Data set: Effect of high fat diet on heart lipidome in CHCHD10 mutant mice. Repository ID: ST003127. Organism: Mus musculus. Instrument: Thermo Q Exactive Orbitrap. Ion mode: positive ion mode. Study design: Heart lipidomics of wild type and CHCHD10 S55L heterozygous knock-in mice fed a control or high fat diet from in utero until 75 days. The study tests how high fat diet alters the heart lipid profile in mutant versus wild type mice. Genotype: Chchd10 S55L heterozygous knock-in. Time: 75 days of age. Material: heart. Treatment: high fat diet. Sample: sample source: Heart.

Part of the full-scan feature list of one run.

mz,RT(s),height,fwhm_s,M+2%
785.625,1334,2.4e5,13,-
674.645,1334,2.1e5,8,-
868.675,1334,2.0e5,8,-
676.620,1334,1.9e5,12,-
811.640,1334,1.9e5,9,-
723.733,1335,1.4e6,8,11
709.717,1335,1.0e6,8,-
666.649,1335,7.0e5,8,-
580.603,1335,6.7e5,8,-
586.592,1335,4.9e5,8,-
680.665,1335,3.6e5,8,-
695.699,1335,2.9e5,7,-
721.718,1335,2.9e5,16,-
760.620,1335,2.7e5,9,-
369.336,1335,2.0e5,8,-
843.731,1337,1.9e6,14,18
824.655,1337,1.5e6,10,20
865.714,1337,2.5e5,8,49
668.582,1338,8.2e5,11,-
699.553,1338,3.5e5,8,-
624.593,1338,2.5e5,19,-
725.568,1338,2.4e5,7,-
898.723,1338,2.1e5,20,-
694.597,1340,2.6e6,11,10
720.613,1340,1.9e6,10,-
749.547,1341,2.2e6,6,-
909.714,1341,4.8e5,10,-
773.627,1341,3.6e5,7,-
935.730,1341,2.8e5,10,-
980.277,1342,1.8e6,7,94
786.639,1342,6.9e5,10,-
771.603,1342,6.6e5,7,-
765.523,1342,4.8e5,8,-
820.702,1342,4.6e5,19,-
626.590,1342,2.4e5,7,-
645.488,1342,2.4e5,8,-
768.671,1343,2.2e6,10,15
1036.770,1343,2.8e5,7,-
495.404,1343,2.1e5,8,-
706.672,1343,2.1e5,11,-
493.388,1343,2.1e5,8,-
904.759,1344,2.9e6,11,-
794.686,1344,2.8e6,8,20
930.774,1344,2.0e6,12,-
651.647,1344,1.1e6,8,-
830.662,1344,9.9e5,10,-
878.743,1344,6.5e5,12,-
758.628,1344,4.8e5,13,-
1014.786,1344,2.6e5,8,-
681.621,1344,2.6e5,12,-
619.566,1344,2.4e5,11,-
577.426,1344,2.3e5,10,-
1121.997,1344,2.2e5,98,-
735.062,1344,2.0e5,53,-
597.487,1346,2.2e6,11,-
812.697,1346,9.5e5,11,-
654.603,1346,7.9e5,8,-
792.553,1346,6.7e5,41,-
676.659,1346,6.3e5,11,-
879.744,1346,6.1e5,17,-
645.636,1346,4.6e5,11,-
482.405,1346,3.1e5,99,-
988.853,1346,2.9e5,12,-
785.588,1346,2.4e5,14,-
1004.789,1346,2.3e5,8,-
620.575,1346,2.2e5,5,-
556.529,1346,2.1e5,8,-
628.585,1346,1.9e5,7,-
662.644,1347,1.5e6,13,-
856.714,1347,5.7e5,11,-
782.570,1347,4.5e5,41,-
389.305,1347,2.9e5,12,-
860.707,1347,2.6e5,6,-
784.701,1347,2.2e5,6,-
827.712,1347,2.0e5,26,-
668.654,1348,4.6e6,9,11
797.643,1348,3.7e6,8,-
835.599,1348,2.8e6,8,22
531.408,1348,2.7e6,143,-
624.628,1348,2.7e6,8,11
613.571,1348,2.0e6,8,-
841.680,1348,1.8e6,9,15
1170.851,1348,8.3e5,8,23
726.638,1348,7.5e5,8,22
718.634,1348,5.4e5,12,-
698.663,1348,4.3e5,11,-
666.638,1348,4.0e5,7,-
648.607,1348,3.7e5,6,-
438.379,1348,2.8e5,36,-
921.751,1348,2.6e5,10,-
1061.773,1348,2.1e5,7,-
822.826,1348,2.0e5,19,-
782.629,1348,1.8e5,5,-
658.610,1349,1.3e6,6,-
1056.821,1349,1.0e6,9,51
1030.800,1349,6.0e5,13,-
664.945,1349,3.7e5,20,-
794.567,1349,3.5e5,10,-
788.894,1349,3.2e5,8,-
870.694,1349,2.5e5,6,-
